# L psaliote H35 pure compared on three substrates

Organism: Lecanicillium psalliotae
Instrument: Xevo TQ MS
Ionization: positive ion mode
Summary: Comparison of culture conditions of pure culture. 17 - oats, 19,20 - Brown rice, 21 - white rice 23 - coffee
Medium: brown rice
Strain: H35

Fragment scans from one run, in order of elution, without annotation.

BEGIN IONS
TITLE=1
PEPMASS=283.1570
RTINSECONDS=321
72.9359 17
106.9963 14
107.0885 15
137.1000 15
141.0708 17
142.0070 17
155.0262 13
168.0840 24
195.0601 20
213.8865 17
224.1464 24
225.0659 27
225.0782 20
229.0859 18
237.1594 30
240.1002 14
241.9857 19
243.0788 100
250.9672 14
256.2127 13
264.1405 15
268.9816 37
END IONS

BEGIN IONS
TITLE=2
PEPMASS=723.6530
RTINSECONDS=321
110.0462 27
147.1161 14
184.0780 21
234.1636 18
281.1093 13
285.1865 19
302.1984 26
326.0871 18
339.1218 15
340.3216 100
341.3226 17
348.1432 21
371.1474 19
402.1609 13
418.1776 16
505.4778 13
545.1804 14
557.7131 26
655.2331 13
694.5114 23
705.3049 16
705.3898 28
END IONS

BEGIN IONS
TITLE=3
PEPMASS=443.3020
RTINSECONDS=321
93.0718 32
105.0711 28
123.0830 36
173.1437 25
206.0391 37
231.0973 28
241.1672 29
319.1475 22
336.9339 22
344.1325 34
345.1294 23
362.1364 41
362.1566 94
363.1523 100
391.2624 22
403.1557 34
403.1861 43
408.2803 23
425.2271 36
425.2752 49
425.3026 26
428.2435 32
END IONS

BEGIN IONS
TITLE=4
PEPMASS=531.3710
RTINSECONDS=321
109.1017 33
138.9983 21
184.0696 31
226.0438 17
308.2564 20
315.1184 19
334.1742 32
373.1552 18
377.2018 20
377.2209 19
378.2077 100
379.2013 43
379.2211 38
380.3547 27
414.8964 41
440.3472 21
453.1703 37
458.1862 20
491.0879 18
492.1915 25
514.3406 18
515.3071 23
END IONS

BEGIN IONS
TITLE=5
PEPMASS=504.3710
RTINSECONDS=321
105.0755 27
119.0828 46
153.0189 30
319.1299 29
337.1854 33
351.2711 24
365.2261 49
376.2263 26
413.2699 29
424.1342 23
429.2694 24
461.2217 28
464.2402 53
467.2916 43
469.2564 26
470.2796 35
471.2747 27
485.3100 25
487.2568 50
487.2970 37
489.2773 100
489.3107 27
END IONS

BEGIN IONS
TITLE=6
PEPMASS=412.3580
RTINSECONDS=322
102.0915 2
119.0864 4
241.0540 2
243.0304 2
255.2325 38
256.2364 5
272.2599 13
273.2669 3
274.2808 3
283.2684 4
312.2902 100
312.7556 3
313.2929 23
324.0927 38
325.0875 4
325.1039 6
326.0900 4
353.1415 2
356.3204 2
375.1592 2
379.2702 2
395.2590 2
END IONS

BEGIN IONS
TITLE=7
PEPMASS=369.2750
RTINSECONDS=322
84.0828 4
102.0914 4
116.1085 38
123.1110 11
123.1196 14
142.1229 5
147.0448 4
181.0509 3
283.2632 63
284.2681 10
285.2696 4
287.0863 3
300.2903 4
316.2108 63
317.2133 20
333.1700 3
340.3206 100
341.3263 23
342.3296 7
351.1797 8
351.2256 3
367.3292 3
END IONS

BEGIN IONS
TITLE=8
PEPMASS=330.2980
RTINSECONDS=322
153.0893 39
227.1380 27
246.8662 34
251.0723 40
251.0962 31
268.2964 100
285.2576 40
286.1205 28
290.1714 41
291.0037 38
291.1315 27
303.2708 55
312.3301 98
315.2278 39
END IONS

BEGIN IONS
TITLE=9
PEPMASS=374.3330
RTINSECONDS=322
91.0503 11
121.1014 11
131.0866 11
191.0667 14
209.1324 11
253.1595 9
268.3017 27
279.0575 13
281.1620 10
312.3285 100
313.3288 16
319.1334 11
333.1467 28
333.1685 51
333.2521 14
334.1368 15
335.1648 11
335.1823 25
335.2166 22
337.1671 13
337.2013 37
359.2208 11
END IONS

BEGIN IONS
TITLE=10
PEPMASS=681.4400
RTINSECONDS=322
135.1174 33
307.1557 42
312.0576 37
313.2760 27
325.1966 28
351.1623 76
352.1550 37
367.0867 26
367.1473 33
369.1563 35
371.1735 100
382.2078 45
405.1180 26
411.2187 31
423.1135 27
467.0795 26
477.2969 30
508.2216 27
548.1570 32
600.3881 46
630.3922 46
665.4114 32
END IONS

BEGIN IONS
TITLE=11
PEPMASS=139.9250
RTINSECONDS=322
97.9634 11
98.9607 16
100.9502 2
100.9582 9
101.9582 5
102.0133 100
102.0491 10
115.0514 49
115.0598 20
116.9781 15
128.0618 17
128.0715 14
129.0761 8
END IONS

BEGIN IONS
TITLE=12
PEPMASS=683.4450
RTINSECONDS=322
170.9912 45
184.0738 45
201.1158 49
306.2770 36
322.1463 39
334.2272 41
366.1598 56
369.1678 47
371.1673 54
394.1586 58
395.8953 37
396.1734 38
439.3277 51
454.0772 42
559.5751 40
566.3401 49
583.3438 77
647.3511 40
662.3609 59
669.2527 41
669.2790 100
683.4409 55
END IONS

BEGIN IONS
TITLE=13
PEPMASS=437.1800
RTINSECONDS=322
109.1006 66
163.1149 40
175.1139 53
197.1302 45
204.1931 56
213.0208 87
244.9437 74
253.1501 53
295.0586 42
311.1210 55
320.2188 45
353.2068 83
381.2784 42
395.1446 41
397.1544 72
399.1305 40
399.1779 73
409.7944 67
419.2964 100
419.3211 62
421.3094 53
421.3358 49
END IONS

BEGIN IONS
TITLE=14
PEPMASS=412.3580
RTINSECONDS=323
91.0505 13
119.0844 44
147.1185 11
251.0089 14
253.1554 16
255.2336 32
272.2615 17
283.2680 19
312.2553 12
312.2893 100
313.2927 20
324.0936 97
325.0884 12
326.9659 10
351.2704 11
371.1790 20
372.1375 14
372.1811 12
373.2036 23
374.3154 11
395.2155 11
395.2897 12
END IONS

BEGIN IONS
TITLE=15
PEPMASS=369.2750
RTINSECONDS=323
81.0696 3
84.0821 5
102.0880 3
116.1067 51
119.0899 3
123.1175 20
124.1249 2
241.1844 3
251.0374 3
272.0855 3
283.2629 80
284.2662 13
300.2905 3
316.2114 69
317.2171 12
327.0956 3
329.1738 2
331.1933 3
340.3205 100
341.3257 25
342.2406 3
351.2359 2
END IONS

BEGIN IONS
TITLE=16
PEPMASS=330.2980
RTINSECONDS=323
51.9418 12
109.1035 21
133.1001 10
144.0861 9
145.0973 10
159.1192 10
166.1288 10
169.0957 10
213.0052 9
218.0883 14
243.1820 10
248.8217 9
251.0405 12
268.2993 100
269.1883 12
269.3011 24
291.0846 9
291.1031 15
292.0730 12
293.1661 16
304.2515 12
312.3366 10
END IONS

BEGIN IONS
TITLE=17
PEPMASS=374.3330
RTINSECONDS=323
151.0058 10
201.1267 12
221.1086 26
229.8802 11
234.0708 9
235.2127 13
268.3018 14
269.3068 13
280.0800 11
293.0775 12
299.1582 16
313.3311 19
332.1413 13
332.1932 12
333.1162 10
333.1504 18
335.1772 100
335.2174 17
336.1357 11
336.2055 16
337.2000 19
359.3159 12
END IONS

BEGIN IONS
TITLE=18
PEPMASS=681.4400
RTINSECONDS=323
109.0621 62
151.0648 48
178.9513 60
193.1120 39
220.2079 63
240.0787 43
246.1215 34
308.8998 36
330.1442 34
343.0962 34
347.1327 59
348.1484 53
369.1388 58
371.1744 44
443.0927 40
527.2930 34
553.7239 57
599.3769 49
626.2661 51
629.3824 38
640.2900 100
646.3764 47
END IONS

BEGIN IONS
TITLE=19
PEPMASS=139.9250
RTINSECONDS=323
60.9826 5
80.9410 9
98.9623 35
100.9593 21
102.0137 100
103.9567 5
115.0548 84
116.0603 8
128.0644 62
END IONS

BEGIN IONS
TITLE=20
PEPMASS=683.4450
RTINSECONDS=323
120.0923 30
165.0169 27
185.0118 91
185.1740 28
205.0646 28
246.0408 26
272.0786 45
272.1353 30
281.0903 27
286.0785 48
365.1391 42
369.1581 48
371.1732 100
373.1702 38
410.1014 27
470.1252 37
513.1074 48
599.1761 37
618.0881 61
638.2040 40
666.4057 32
679.4354 61
END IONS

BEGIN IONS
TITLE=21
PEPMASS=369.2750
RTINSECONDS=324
76.0799 2
102.0905 3
116.1092 28
117.1111 3
123.1173 15
140.1458 3
142.1231 5
189.1291 2
241.1903 6
246.0065 2
283.2634 72
284.1906 3
284.2659 12
316.2126 62
317.2169 8
329.1673 4
337.2628 2
338.1142 3
340.3188 100
340.3581 3
341.3250 22
342.3138 4
END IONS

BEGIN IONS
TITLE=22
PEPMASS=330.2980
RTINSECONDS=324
95.0878 7
105.0732 7
157.1054 8
173.9573 9
175.1208 7
182.0388 11
191.0677 23
201.1609 7
211.1036 8
228.0123 7
241.1927 8
251.0860 10
251.0968 8
252.1376 13
268.3006 100
275.0986 12
289.1333 8
291.1175 8
291.1921 7
303.1944 12
312.2010 9
315.1582 8
END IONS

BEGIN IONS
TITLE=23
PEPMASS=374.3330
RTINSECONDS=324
107.0883 41
125.0724 29
160.9592 27
253.1836 26
268.2829 51
268.2997 29
287.0530 26
309.1213 32
312.3214 21
333.1287 46
333.1559 48
333.1751 26
334.1571 23
335.1771 79
335.2090 77
335.2234 46
337.1487 35
337.1949 44
337.2239 100
359.2534 22
360.1101 24
371.3547 25
END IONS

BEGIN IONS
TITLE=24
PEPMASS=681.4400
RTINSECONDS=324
155.9872 8
170.0030 5
198.0334 4
199.0277 4
237.0555 4
238.0664 25
239.0726 11
240.0822 32
241.0761 12
266.0593 5
267.0697 6
268.0748 11
270.0860 12
351.1555 10
352.1719 10
368.1710 26
369.1724 100
370.1771 39
371.1733 100
372.1760 11
373.1677 7
469.1260 4
END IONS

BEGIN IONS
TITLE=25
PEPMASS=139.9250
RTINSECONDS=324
60.9870 13
96.9592 14
98.9611 100
99.0125 12
100.9538 9
100.9606 47
101.0407 22
102.0157 29
111.0508 33
115.0539 81
116.9720 17
128.0616 61
END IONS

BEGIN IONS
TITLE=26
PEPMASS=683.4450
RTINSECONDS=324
155.9862 4
170.9958 3
184.0163 2
185.0128 6
198.0330 4
199.0281 3
224.0853 2
238.0656 8
239.0740 4
240.0813 9
241.0750 6
242.0814 2
268.0782 2
351.1596 3
352.1658 3
368.1693 7
369.1722 37
370.1782 17
371.1738 100
372.1747 20
373.1691 13
374.1720 3
END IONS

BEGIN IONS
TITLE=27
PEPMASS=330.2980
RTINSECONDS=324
107.0881 27
165.0127 16
206.0841 16
217.0195 24
223.1085 35
232.8425 18
247.1026 23
249.0596 39
251.0718 44
251.0929 100
252.0656 27
260.2271 23
268.3022 94
271.1317 20
289.0764 30
291.0639 27
291.1537 23
293.0815 50
293.2031 23
313.1242 18
314.0918 17
315.1748 26
END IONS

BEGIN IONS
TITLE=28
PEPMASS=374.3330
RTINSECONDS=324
135.0820 8
166.0412 11
175.0270 8
267.0014 15
283.1123 14
287.0676 9
315.2409 14
329.1193 12
331.1342 14
332.1391 13
332.3128 9
333.1008 24
333.1485 69
334.1533 10
334.1675 16
335.1746 16
335.2168 100
336.2189 16
337.0856 10
337.2106 42
337.2278 56
357.2212 11
END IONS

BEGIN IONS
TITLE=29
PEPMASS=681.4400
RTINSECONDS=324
155.9885 7
170.9969 4
185.0117 4
198.0349 5
224.0863 3
238.0661 23
239.0720 8
240.0803 28
241.0811 7
268.0766 8
270.0900 12
334.1583 4
350.1563 3
351.1594 8
352.1692 6
367.1712 4
368.1747 29
369.1735 100
370.1795 36
371.1749 69
372.1770 10
373.1737 3
END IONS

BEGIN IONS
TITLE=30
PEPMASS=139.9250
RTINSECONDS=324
60.9839 6
62.9650 8
75.0191 5
98.9601 17
99.0069 4
99.9607 10
100.9544 11
100.9620 6
101.0080 8
101.0422 5
102.0400 4
102.9576 4
103.0549 6
113.0401 4
115.0537 100
116.0564 5
116.0664 5
117.0464 23
127.0562 5
128.0640 9
END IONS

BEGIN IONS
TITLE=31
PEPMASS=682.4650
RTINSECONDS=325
155.9874 3
170.9960 4
185.0103 5
198.0332 3
199.0282 3
224.0877 2
238.0656 9
239.0705 5
240.0815 13
241.0754 7
242.0797 2
268.0723 2
270.0860 5
351.1600 4
352.1666 5
353.1627 2
368.1708 10
369.1729 47
370.1777 16
371.1734 100
372.1762 10
373.1692 8
END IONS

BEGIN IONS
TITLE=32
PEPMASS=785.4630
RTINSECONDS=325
156.9790 2
170.9963 6
172.9926 4
185.0112 10
187.0049 3
199.0254 5
201.0187 2
241.0736 7
242.0789 2
243.0703 2
255.0666 2
270.0746 2
353.1584 4
369.1711 5
370.1609 2
370.1832 2
371.1732 100
371.2844 2
372.1736 23
373.1679 36
374.1692 5
471.0924 3
END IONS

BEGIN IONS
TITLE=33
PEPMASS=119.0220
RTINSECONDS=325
77.0381 42
78.0413 18
78.0499 18
91.0529 59
92.0625 25
104.0651 100
116.0567 11
117.0722 100
END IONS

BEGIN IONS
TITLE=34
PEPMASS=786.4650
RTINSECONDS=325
170.9937 7
185.0123 8
199.0245 5
201.0216 3
201.0527 3
238.0641 3
241.0717 7
242.0772 6
243.0687 6
315.7022 3
353.1600 4
369.1648 5
371.1745 100
372.1779 30
373.1685 64
374.1748 11
375.1653 4
411.1407 3
456.1194 4
471.0974 4
472.1010 3
566.3530 3
END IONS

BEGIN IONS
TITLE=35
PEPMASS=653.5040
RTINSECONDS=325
238.0637 9
337.2199 17
338.2266 17
339.2156 45
340.2226 6
371.1690 7
455.2902 7
505.3436 8
581.4090 7
582.4105 7
587.4212 10
599.4253 30
600.4354 14
601.4396 7
617.4354 100
618.4382 32
619.4285 9
635.4372 21
635.4609 10
636.4295 10
636.4520 15
637.3756 6
END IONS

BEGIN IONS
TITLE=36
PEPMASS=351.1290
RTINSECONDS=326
113.1126 50
121.1052 55
145.1113 35
149.1314 34
222.1139 48
225.0188 44
241.1925 58
254.8669 44
259.2038 89
267.1274 43
269.0651 78
270.0738 33
279.2303 49
283.2633 47
286.2073 88
309.0966 100
310.2209 43
313.1637 57
333.1653 56
336.3287 77
337.1112 46
340.3225 73
END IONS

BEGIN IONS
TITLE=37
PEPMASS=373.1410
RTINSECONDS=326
161.1362 19
187.0073 16
197.1240 31
198.0856 29
237.0980 16
260.1282 16
283.0662 21
291.0623 49
292.0383 28
293.0516 20
302.1733 24
302.1952 17
310.9717 19
329.1050 25
333.1501 37
333.1668 60
333.1894 15
333.2168 14
335.2122 100
336.2095 17
344.3225 23
355.0764 17
END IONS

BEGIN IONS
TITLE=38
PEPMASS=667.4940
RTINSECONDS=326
157.1043 16
184.0752 15
185.0129 18
223.1018 22
224.0526 19
231.0581 28
268.0794 16
284.0871 16
352.1857 17
353.2023 100
354.1996 17
369.1568 27
369.2411 17
371.1774 35
372.1736 23
373.1738 30
390.0524 17
455.2171 33
467.3187 16
472.9048 16
483.3083 18
667.4985 19
END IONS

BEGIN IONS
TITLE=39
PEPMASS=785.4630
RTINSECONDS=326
122.0920 17
139.1186 17
187.0106 19
327.0728 17
369.1651 53
371.1410 30
371.1725 100
372.1563 22
373.1638 24
373.1837 18
374.1743 19
378.1654 16
394.1993 19
418.0710 22
469.2375 16
472.0899 19
497.1897 15
531.1345 16
558.3759 23
558.5688 21
755.2979 37
768.0935 23
END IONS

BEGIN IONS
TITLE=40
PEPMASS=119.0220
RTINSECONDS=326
77.0415 49
91.0520 39
92.0505 19
93.0748 9
103.0558 12
104.0641 100
115.0516 47
116.0626 19
117.0651 21
117.0778 14
END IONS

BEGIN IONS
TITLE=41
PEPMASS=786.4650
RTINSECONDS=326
184.0716 18
227.0440 15
238.0587 19
271.1685 15
287.0649 16
371.1710 100
372.1626 16
372.1843 18
373.1748 60
374.1638 20
374.1800 21
379.0691 14
417.0619 15
445.0157 13
473.1240 15
614.1234 14
617.3531 19
630.4875 30
637.2056 13
715.3743 16
757.7581 16
786.4627 14
END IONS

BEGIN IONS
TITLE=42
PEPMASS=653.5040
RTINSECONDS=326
140.1095 40
175.1514 54
217.1178 44
227.1426 75
263.0460 73
263.0760 100
277.2120 52
331.1438 40
499.2799 96
502.3131 51
532.2370 48
560.8180 50
581.2593 63
603.3972 48
609.3903 69
611.4036 62
612.1870 48
618.4411 50
634.3641 50
636.4013 41
636.8120 51
653.4975 72
END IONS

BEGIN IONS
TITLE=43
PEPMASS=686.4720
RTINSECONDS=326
114.9903 9
184.0716 6
187.0055 14
197.0725 12
255.0643 8
261.0467 9
261.1902 7
274.9666 14
328.1106 8
341.1135 6
345.1384 7
349.0196 5
354.1573 18
355.1451 6
371.1696 100
372.1734 31
373.1665 73
374.1755 26
375.1693 21
467.0861 5
473.1070 7
686.4646 6
END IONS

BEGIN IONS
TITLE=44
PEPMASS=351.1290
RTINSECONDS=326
154.1235 42
157.0986 26
171.0002 27
172.9914 30
201.1275 30
254.8738 37
259.2007 100
266.0610 25
283.2608 41
286.2039 45
294.2419 24
308.2775 35
309.0985 25
313.1371 29
313.1733 70
319.2043 24
332.0328 25
334.1396 24
336.3303 29
337.1846 32
337.2046 28
340.3311 37
END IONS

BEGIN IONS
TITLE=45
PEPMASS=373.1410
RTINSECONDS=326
81.0684 55
183.1273 72
207.1025 34
244.7950 47
253.2476 50
281.2287 36
283.1055 37
298.1361 36
299.1606 32
312.3246 31
329.1706 35
331.1399 85
332.1199 34
332.1455 84
333.1136 62
333.1426 74
333.1606 33
333.2040 43
334.1577 33
335.1266 50
335.2019 98
335.2278 100
END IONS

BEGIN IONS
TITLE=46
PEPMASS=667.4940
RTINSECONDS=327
81.0688 5
172.9923 6
184.0711 12
231.0449 5
250.1467 9
329.1425 6
333.2137 7
351.1864 7
352.1821 8
353.1802 16
353.2018 100
354.2039 37
355.1106 7
371.1730 80
372.1674 10
372.1812 15
373.1685 32
374.1647 6
374.1796 6
489.0992 5
548.3011 6
651.4039 12
END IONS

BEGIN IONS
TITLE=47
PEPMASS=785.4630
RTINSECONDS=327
151.0093 4
185.0132 4
202.0061 6
213.0437 5
324.9601 6
329.1327 6
342.9835 8
344.0641 7
353.1377 4
353.1682 5
369.1620 7
371.1728 100
372.1787 23
373.1665 25
389.1807 6
471.0796 5
471.1067 5
472.0918 5
473.0826 7
473.1070 4
624.3438 4
662.2515 4
END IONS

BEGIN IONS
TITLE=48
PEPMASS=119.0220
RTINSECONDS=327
67.0560 24
77.0388 100
79.0529 16
91.0601 19
93.0757 22
103.0596 24
117.0691 35
END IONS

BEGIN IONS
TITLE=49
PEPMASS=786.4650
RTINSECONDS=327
187.0052 6
199.0285 9
259.0496 7
307.9926 11
309.0766 9
312.9717 8
342.9816 6
343.1413 12
343.9823 6
344.9763 12
345.9724 6
353.1533 10
369.1656 9
371.1714 100
372.1760 38
373.1689 55
374.1743 26
375.1705 11
437.9938 6
453.0909 7
472.1058 8
655.3043 10
END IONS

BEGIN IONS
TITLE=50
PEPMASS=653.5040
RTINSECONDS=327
303.1907 3
321.1983 5
337.2244 5
338.2217 6
339.2106 8
493.3120 8
494.3172 4
519.3246 2
523.3257 4
569.4057 2
581.4091 8
582.4175 2
587.4260 7
588.4320 3
599.4217 20
600.4285 9
601.4299 3
617.4357 100
618.4390 36
619.4428 7
635.4445 15
636.4523 7
END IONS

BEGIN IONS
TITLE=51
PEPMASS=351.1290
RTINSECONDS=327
99.0857 42
135.1209 52
147.1180 40
148.9877 39
185.0069 58
223.0672 39
225.0852 52
241.0674 90
259.2134 76
261.2228 45
262.2308 42
269.0714 42
279.2276 78
283.2643 44
295.0978 100
309.1601 48
311.1484 80
313.1041 65
313.1819 96
335.1895 82
336.3204 52
351.1264 66
END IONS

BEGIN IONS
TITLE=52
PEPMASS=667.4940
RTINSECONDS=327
241.0783 2
335.1989 1
353.2005 100
353.4194 1
354.2027 16
355.1979 3
371.1740 7
372.1771 1
373.1709 2
374.1673 1
END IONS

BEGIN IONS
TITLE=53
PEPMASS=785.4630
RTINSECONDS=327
308.9726 9
314.9653 19
326.9839 9
341.9774 16
342.9804 58
343.9770 18
344.9679 15
344.9901 20
371.1710 100
372.1855 12
373.1726 24
435.0787 18
453.0858 17
454.0966 10
455.0860 9
469.0755 10
471.0731 12
471.0936 34
472.1022 16
473.0675 11
575.3907 11
645.1393 15
END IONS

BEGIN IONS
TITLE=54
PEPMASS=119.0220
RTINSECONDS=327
77.0433 66
78.0365 19
91.0510 43
91.0588 22
95.0868 19
104.0576 16
115.0548 16
117.0736 100
END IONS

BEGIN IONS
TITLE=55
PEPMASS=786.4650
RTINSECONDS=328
255.0441 17
310.9620 17
323.9636 14
342.9663 15
342.9806 35
343.1426 18
343.9849 26
344.9748 47
345.1388 17
354.1135 21
369.1730 16
371.1696 100
372.1758 61
373.1709 71
374.1769 18
401.1581 23
427.0903 20
455.0770 21
470.0862 16
471.0998 54
473.0930 25
474.1035 14
END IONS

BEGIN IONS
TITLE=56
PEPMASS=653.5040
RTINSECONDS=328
303.1895 4
321.2000 4
337.2173 5
338.2241 6
339.2177 10
340.2211 3
477.3141 3
493.3093 10
494.3098 4
505.3037 3
569.4174 3
581.4094 11
587.4077 4
587.4317 4
588.4268 3
599.4225 31
600.4275 9
617.4341 100
618.4398 40
619.4460 8
635.4520 19
636.4470 7
END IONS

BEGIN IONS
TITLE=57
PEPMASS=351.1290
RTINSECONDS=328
135.1196 68
155.0009 50
165.1648 60
173.1351 95
185.0078 59
211.0429 56
213.0246 49
232.0737 50
254.8724 49
268.0715 69
269.0360 54
269.0799 72
277.2181 70
283.2667 52
310.0818 93
313.1082 100
334.1856 86
335.1911 93
335.2327 49
337.3310 46
341.3265 50
351.1258 56
END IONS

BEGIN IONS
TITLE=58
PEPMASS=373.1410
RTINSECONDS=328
113.0676 14
126.9892 21
151.1176 27
203.1446 22
213.0384 15
245.0555 16
291.1023 24
295.0389 18
316.1117 13
326.7811 22
331.1240 37
331.1458 30
332.1383 44
332.2040 17
333.1527 100
333.1930 32
333.9471 14
334.1725 34
335.1809 49
335.2210 98
347.1240 15
358.2432 19
END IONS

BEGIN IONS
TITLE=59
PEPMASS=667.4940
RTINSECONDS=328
184.0743 1
250.0694 1
251.0912 1
269.0843 1
293.2039 2
334.1794 2
335.1846 2
351.1883 3
352.1900 2
353.2004 100
353.2395 1
353.3439 1
354.2007 19
355.1699 2
355.2079 4
371.1735 4
373.1752 2
400.9023 2
490.4679 1
631.3991 1
648.4031 1
665.4463 1
END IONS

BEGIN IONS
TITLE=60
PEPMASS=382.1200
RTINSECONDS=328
105.0696 1
123.1177 1
135.1154 2
147.1161 2
161.1357 2
213.0380 100
213.1279 1
214.0404 9
254.1992 2
254.8784 1
257.0625 2
257.2276 2
299.1106 9
335.1478 56
336.1507 12
337.1251 6
337.2032 1
341.1568 7
341.2078 3
342.1602 1
343.1443 2
365.2157 1
END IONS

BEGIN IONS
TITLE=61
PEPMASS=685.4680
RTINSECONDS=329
131.0760 3
156.9782 3
167.0369 2
169.0280 3
184.0759 6
215.0376 2
259.0447 5
285.0718 2
315.1114 3
343.1393 5
345.1365 2
355.1699 3
369.1635 4
370.1707 5
371.1712 100
372.1469 5
372.1718 25
373.1705 63
374.1729 11
375.1623 6
375.1783 2
434.8512 2
END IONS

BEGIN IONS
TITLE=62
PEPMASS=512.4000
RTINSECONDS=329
81.0739 3
119.0866 9
123.1158 4
170.1522 6
209.1231 4
252.9452 3
255.2304 18
256.9172 3
303.1548 3
312.2912 100
313.2941 11
314.9611 4
326.9682 3
333.1421 3
471.1576 4
471.2848 3
474.0867 5
493.3194 5
495.2631 3
495.3347 4
496.3037 3
512.3939 73
END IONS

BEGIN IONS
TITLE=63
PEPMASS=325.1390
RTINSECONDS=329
161.1368 16
173.1208 11
174.8806 11
185.0138 11
200.8601 14
202.8609 59
210.2038 23
215.8904 100
217.8591 14
225.0877 16
242.2012 12
243.0325 20
243.8824 80
245.8738 24
245.8890 11
251.1000 13
271.1328 12
283.1081 21
284.2919 29
285.1271 26
285.1430 13
307.1951 23
END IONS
